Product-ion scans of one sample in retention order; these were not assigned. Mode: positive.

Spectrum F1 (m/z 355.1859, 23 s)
60.036 (15), 85.024 (7), 91.026 (25), 107.015 (9), 115.020 (10), 119.012 (28), 122.023 (10), 136.034 (100), 144.000 (16), 160.025 (16), 161.022 (14), 178.043 (25), 201.008 (9), 219.014 (8)

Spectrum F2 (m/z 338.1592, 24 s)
60.037 (23), 91.026 (47), 107.017 (7), 109.032 (7), 116.012 (7), 119.012 (40), 134.018 (17), 136.035 (100), 137.036 (17), 144.001 (22), 145.002 (6), 159.002 (6), 161.022 (25), 162.025 (13)

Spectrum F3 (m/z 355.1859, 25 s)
60.066 (22), 84.070 (13), 91.072 (28), 119.073 (31), 120.067 (8), 122.084 (15), 131.073 (8), 134.086 (12), 136.102 (100), 144.078 (16), 161.100 (29), 178.130 (13), 209.133 (9), 219.122 (11)

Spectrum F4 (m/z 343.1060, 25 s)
101.009 (6), 109.015 (16), 120.067 (100), 121.053 (5), 121.069 (10), 146.086 (11), 173.102 (5), 175.105 (5), 195.070 (7)

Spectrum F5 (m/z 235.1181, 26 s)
65.048 (9), 77.046 (10), 95.060 (11), 120.058 (100), 121.041 (5), 121.065 (11), 147.072 (27), 148.075 (6)

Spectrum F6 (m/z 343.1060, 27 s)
72.054 (9), 101.001 (9), 109.008 (22), 120.058 (100), 121.042 (9), 121.063 (13), 132.063 (4), 146.078 (11), 147.076 (7), 163.107 (4), 175.105 (4), 195.057 (5), 217.130 (8), 255.070 (7)

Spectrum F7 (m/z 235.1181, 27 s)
65.053 (5), 95.066 (7), 120.066 (100), 121.048 (5), 121.068 (12), 147.083 (14), 148.082 (11)

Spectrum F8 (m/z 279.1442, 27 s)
60.065 (8), 72.058 (8), 93.050 (11), 98.078 (10), 120.066 (100), 121.049 (12), 134.082 (12), 136.099 (10), 144.067 (13), 146.086 (20), 161.101 (12), 164.098 (11), 185.114 (24), 186.123 (15)

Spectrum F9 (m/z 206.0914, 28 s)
65.050 (9), 77.052 (21), 91.070 (100), 92.076 (5), 99.059 (4), 100.068 (5), 107.068 (26), 119.068 (12)

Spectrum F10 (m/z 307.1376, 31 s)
56.066 (8), 71.078 (10), 73.047 (28), 95.069 (6), 120.065 (100), 121.069 (10), 122.082 (12), 128.091 (6), 133.074 (11), 149.093 (12), 174.087 (7), 175.097 (9), 188.101 (8), 201.100 (27)

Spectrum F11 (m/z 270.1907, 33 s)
55.071 (11), 56.068 (9), 60.073 (12), 70.084 (27), 71.070 (24), 85.058 (23), 86.116 (32), 98.081 (100), 99.085 (12), 110.080 (16), 113.056 (9), 113.130 (16), 141.120 (12), 183.171 (18)

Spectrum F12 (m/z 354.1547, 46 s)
60.074 (7), 68.043 (7), 85.071 (40), 107.072 (8), 135.090 (100), 136.095 (18), 158.082 (8), 159.091 (19), 201.104 (8), 207.105 (8), 224.133 (8), 250.109 (14), 252.127 (47), 253.125 (11)

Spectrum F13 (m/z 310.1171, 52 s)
55.006 (8), 80.000 (32), 107.035 (41), 119.035 (14), 121.014 (8), 122.045 (18), 146.046 (60), 174.039 (69), 181.047 (10), 182.056 (7), 195.059 (11), 223.060 (100), 224.063 (39), 240.088 (7)

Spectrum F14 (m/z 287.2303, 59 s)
57.087 (66), 58.084 (55), 59.068 (17), 67.074 (25), 70.084 (27), 72.098 (12), 85.085 (21), 94.086 (16), 95.070 (30), 107.070 (19), 110.120 (15), 112.098 (100), 127.096 (18), 136.118 (11)

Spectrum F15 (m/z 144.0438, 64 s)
51.040 (5), 63.042 (48), 64.036 (6), 65.056 (6), 89.060 (100), 90.063 (10), 91.077 (5), 103.081 (5), 116.073 (13)

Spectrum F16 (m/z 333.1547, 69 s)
70.084 (82), 84.078 (13), 98.058 (12), 107.073 (12), 120.066 (31), 121.052 (27), 122.082 (100), 132.067 (14), 144.067 (16), 149.094 (13), 150.077 (16), 192.102 (14), 215.124 (15), 216.128 (18)

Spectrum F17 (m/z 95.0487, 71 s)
50.031 (15), 51.040 (100), 52.046 (8), 53.956 (5), 55.036 (11), 56.040 (5), 66.068 (6)

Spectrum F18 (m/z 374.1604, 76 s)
58.083 (40), 60.074 (100), 72.074 (59), 130.087 (63), 142.087 (57), 143.092 (18), 158.080 (21), 169.099 (36), 170.082 (41), 197.094 (31), 257.130 (49), 269.130 (77), 272.119 (73), 285.127 (53)

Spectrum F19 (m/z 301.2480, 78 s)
58.083 (56), 59.091 (22), 67.074 (18), 70.083 (14), 71.104 (9), 84.100 (9), 85.085 (14), 94.086 (24), 95.069 (15), 112.097 (100), 113.097 (14), 275.118 (11), 276.125 (9), 288.123 (11)

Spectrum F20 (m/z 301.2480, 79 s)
58.084 (50), 59.092 (31), 67.072 (23), 69.088 (9), 71.104 (24), 84.100 (13), 85.086 (18), 94.087 (23), 95.069 (21), 112.099 (100), 261.125 (43), 275.118 (35), 276.121 (18), 288.125 (16)

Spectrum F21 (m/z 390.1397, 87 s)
58.083 (100), 59.090 (41), 86.116 (12), 116.094 (13), 167.037 (12), 209.087 (15), 239.043 (75), 241.021 (45), 252.068 (36), 253.071 (11), 256.048 (24), 358.138 (16), 375.133 (18), 376.137 (13)

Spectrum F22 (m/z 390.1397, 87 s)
58.085 (100), 86.118 (14), 116.093 (27), 138.036 (19), 167.039 (19), 193.058 (32), 209.087 (16), 225.025 (17), 239.046 (87), 240.048 (20), 241.022 (55), 243.019 (15), 252.071 (39), 256.047 (29)

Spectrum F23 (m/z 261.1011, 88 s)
78.060 (7), 115.075 (100), 116.079 (19), 140.070 (75), 141.073 (10), 142.086 (12), 167.084 (90), 168.085 (27), 179.091 (10), 206.110 (22), 218.109 (19), 232.121 (16), 233.104 (8), 233.130 (44)

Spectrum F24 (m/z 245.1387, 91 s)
60.073 (23), 103.074 (10), 109.105 (8), 115.072 (6), 129.079 (15), 130.087 (100), 131.090 (24), 134.117 (4), 140.071 (7), 143.095 (6), 145.095 (7), 156.091 (7), 157.097 (7), 158.122 (9)

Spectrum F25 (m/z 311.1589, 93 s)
53.055 (7), 58.084 (100), 59.091 (35), 116.092 (19)

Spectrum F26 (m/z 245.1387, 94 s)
60.073 (30), 86.053 (8), 103.075 (16), 118.090 (8), 128.071 (7), 129.079 (17), 130.089 (100), 131.091 (23), 132.096 (7), 143.096 (11), 155.085 (13), 156.093 (8), 157.072 (7), 157.098 (12)

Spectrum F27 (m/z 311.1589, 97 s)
53.056 (13), 55.036 (8), 57.052 (6), 58.083 (100), 59.092 (45), 70.083 (11), 71.069 (16), 99.066 (8), 106.061 (8), 116.095 (12), 121.049 (6), 180.101 (9), 182.110 (6), 198.086 (7)

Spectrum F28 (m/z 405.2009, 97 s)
85.070 (15), 107.071 (8), 112.084 (7), 158.082 (12), 158.107 (7), 181.097 (4), 182.097 (15), 184.094 (5), 258.114 (9), 275.141 (100), 276.142 (22), 277.146 (5)

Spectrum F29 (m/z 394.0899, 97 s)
58.083 (100), 59.091 (60), 84.100 (5), 86.116 (6), 189.991 (8), 213.037 (6), 231.963 (20), 233.960 (8), 259.996 (38), 260.998 (8), 261.992 (18), 379.087 (23), 381.085 (11), 382.082 (5)

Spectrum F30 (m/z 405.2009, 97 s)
58.083 (41), 59.090 (12), 99.065 (12), 107.071 (10), 119.107 (12), 157.099 (10), 158.083 (19), 158.106 (11), 159.090 (10), 182.097 (18), 224.116 (12), 230.059 (10), 275.141 (100), 276.144 (20)

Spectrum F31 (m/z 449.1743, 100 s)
58.083 (24), 60.075 (52), 72.075 (100), 130.088 (30), 142.088 (51), 159.117 (85), 181.100 (34), 184.111 (85), 185.113 (24), 197.128 (25), 209.130 (31), 270.136 (24), 297.151 (47), 310.160 (27)

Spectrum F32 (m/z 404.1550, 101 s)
58.083 (100), 59.092 (41), 71.068 (15), 99.066 (58), 116.092 (31), 182.062 (16), 195.072 (28), 228.045 (14), 229.059 (38), 231.037 (45), 253.057 (15), 266.082 (18), 270.060 (18), 275.143 (30)

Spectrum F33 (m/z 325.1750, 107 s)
58.083 (100), 116.092 (33), 160.097 (6), 161.111 (5)

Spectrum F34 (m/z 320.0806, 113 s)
58.083 (100), 59.091 (50), 111.020 (5), 116.093 (21)

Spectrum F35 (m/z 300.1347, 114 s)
58.084 (100), 89.059 (5), 91.074 (10), 115.076 (6), 116.094 (34), 117.093 (14), 125.039 (30), 126.043 (6), 127.036 (12), 127.055 (8), 146.096 (11), 153.072 (4), 155.049 (9), 181.067 (8)

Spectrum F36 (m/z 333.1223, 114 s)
55.072 (10), 58.083 (9), 59.087 (5), 140.060 (6), 204.103 (12), 231.115 (32), 232.096 (7), 232.116 (11), 241.097 (4), 242.105 (6), 258.101 (24), 259.110 (100), 260.112 (21)

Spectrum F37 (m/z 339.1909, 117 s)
58.083 (100), 59.091 (47), 79.075 (5), 116.092 (25)

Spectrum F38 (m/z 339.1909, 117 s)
57.087 (5), 58.084 (100), 59.091 (34), 116.093 (28), 175.135 (7)

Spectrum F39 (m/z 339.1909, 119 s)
58.083 (100), 59.091 (34), 116.092 (13)

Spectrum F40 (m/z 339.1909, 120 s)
58.083 (100), 59.091 (29), 91.075 (6), 102.077 (8), 116.093 (16), 130.108 (4)

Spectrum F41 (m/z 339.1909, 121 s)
58.084 (100), 77.057 (4), 91.076 (5), 93.077 (4), 116.093 (27)

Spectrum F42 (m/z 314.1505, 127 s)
58.083 (100), 59.091 (52), 103.076 (18), 105.089 (16), 116.093 (20), 131.107 (10), 139.056 (13), 141.051 (9), 141.067 (8), 142.098 (6), 159.105 (7), 160.111 (12), 195.083 (10), 197.118 (7)

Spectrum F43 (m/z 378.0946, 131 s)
58.084 (100), 116.093 (29), 158.017 (10), 159.022 (8), 160.105 (8), 166.040 (12), 177.065 (8), 204.997 (7), 212.031 (28), 213.037 (39), 214.031 (7), 215.035 (9), 259.027 (12), 261.024 (7)

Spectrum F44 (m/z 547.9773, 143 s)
58.083 (100), 59.090 (13), 116.092 (15), 176.105 (5), 275.990 (8), 303.008 (13), 346.997 (4), 362.023 (10)

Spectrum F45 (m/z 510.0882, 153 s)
55.059 (7), 58.071 (100), 59.079 (44), 60.087 (51), 81.075 (30), 116.077 (27), 155.092 (9), 161.067 (18), 229.128 (36), 230.133 (8), 248.949 (9), 286.963 (12), 288.976 (15), 314.957 (7)

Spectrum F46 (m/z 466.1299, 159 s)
58.084 (100), 69.089 (11), 71.069 (8), 93.091 (35), 116.093 (33), 131.112 (8), 195.045 (81), 196.047 (12), 197.041 (15), 209.060 (9), 255.066 (18), 257.061 (11), 275.108 (13), 347.059 (9)

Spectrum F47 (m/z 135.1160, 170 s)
50.984 (64), 51.986 (15), 64.997 (100), 66.999 (13), 76.993 (57), 77.989 (29), 79.009 (22), 91.008 (78), 92.002 (21), 93.011 (19), 94.018 (21), 96.888 (13), 105.021 (29), 115.003 (20)

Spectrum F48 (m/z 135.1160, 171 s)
50.982 (43), 52.998 (23), 55.014 (33), 64.996 (99), 66.004 (26), 66.997 (36), 68.003 (17), 76.993 (100), 77.991 (20), 91.005 (20), 93.007 (38), 103.006 (15), 105.021 (18), 116.008 (14)

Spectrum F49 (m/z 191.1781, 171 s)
55.013 (35), 64.997 (26), 76.994 (88), 77.999 (9), 79.011 (31), 91.007 (100), 92.012 (9), 103.004 (10), 105.022 (34), 107.000 (11), 109.897 (11), 115.004 (12), 136.916 (11), 179.027 (14)

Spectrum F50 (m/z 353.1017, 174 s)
255.092 (61), 256.096 (28), 281.093 (100), 282.100 (91), 283.104 (15)

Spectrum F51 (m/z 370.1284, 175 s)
255.039 (18), 256.041 (7), 281.041 (26), 282.049 (100), 283.051 (26)

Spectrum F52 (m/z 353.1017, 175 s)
255.090 (85), 256.095 (25), 281.094 (70), 282.101 (100), 283.104 (24), 284.110 (4)

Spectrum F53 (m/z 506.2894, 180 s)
57.027 (20), 58.024 (32), 69.026 (100), 71.042 (18), 81.022 (46), 95.039 (25), 97.053 (17), 111.069 (28), 133.051 (56), 135.065 (25), 147.065 (20), 216.013 (76), 218.007 (21), 273.167 (18)

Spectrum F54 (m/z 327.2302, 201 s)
55.014 (43), 67.013 (65), 79.010 (54), 81.025 (57), 91.007 (79), 93.023 (41), 105.021 (100), 107.037 (35), 117.019 (48), 133.050 (26), 143.033 (32), 145.048 (28), 157.050 (38), 159.068 (34)

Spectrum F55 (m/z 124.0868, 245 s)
51.936 (8), 57.935 (100), 66.034 (24), 67.047 (9), 67.934 (8), 80.969 (9), 81.047 (4), 94.064 (5)

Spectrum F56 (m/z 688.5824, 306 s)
59.047 (3), 60.055 (3), 91.054 (5), 189.161 (2), 229.199 (3), 321.200 (2), 476.300 (2), 518.398 (5), 670.567 (20), 671.574 (9), 671.619 (2), 672.568 (4), 672.599 (2), 688.580 (100)

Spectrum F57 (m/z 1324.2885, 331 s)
100.083 (2), 154.090 (2), 175.131 (3), 459.190 (2), 546.241 (1), 546.887 (2), 583.084 (4), 725.970 (2), 788.129 (2), 817.075 (4), 987.004 (2), 1270.534 (2), 1308.904 (3), 1324.294 (100)

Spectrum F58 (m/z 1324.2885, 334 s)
57.036 (12), 149.055 (5), 154.091 (6), 155.087 (5), 373.143 (6), 603.208 (6), 641.950 (3), 783.567 (4), 798.013 (3), 957.894 (6), 1071.564 (3), 1183.756 (4), 1316.649 (4), 1324.300 (100)

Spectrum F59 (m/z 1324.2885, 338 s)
59.047 (6), 131.032 (3), 242.283 (2), 247.115 (5), 442.198 (2), 513.854 (1), 778.448 (17), 899.824 (2), 943.697 (1), 1013.615 (1), 1309.965 (2), 1319.652 (1), 1319.891 (1), 1324.308 (100)

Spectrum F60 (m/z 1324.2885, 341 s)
117.088 (4), 131.034 (11), 233.166 (5), 359.964 (5), 471.316 (2), 558.095 (3), 916.388 (3), 919.856 (4), 963.935 (4), 988.045 (3), 1022.125 (2), 1112.775 (5), 1320.137 (3), 1324.299 (100)

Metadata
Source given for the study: Marine sponges, algae and tunicates
Study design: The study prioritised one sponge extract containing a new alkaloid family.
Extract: n-BuOH partition of EtOH extract
Material: marine sponge n-BuOH extract
Method: UPLC-QTOF MS/MS, Agilent 6545
Title: Marine Specimens Lab
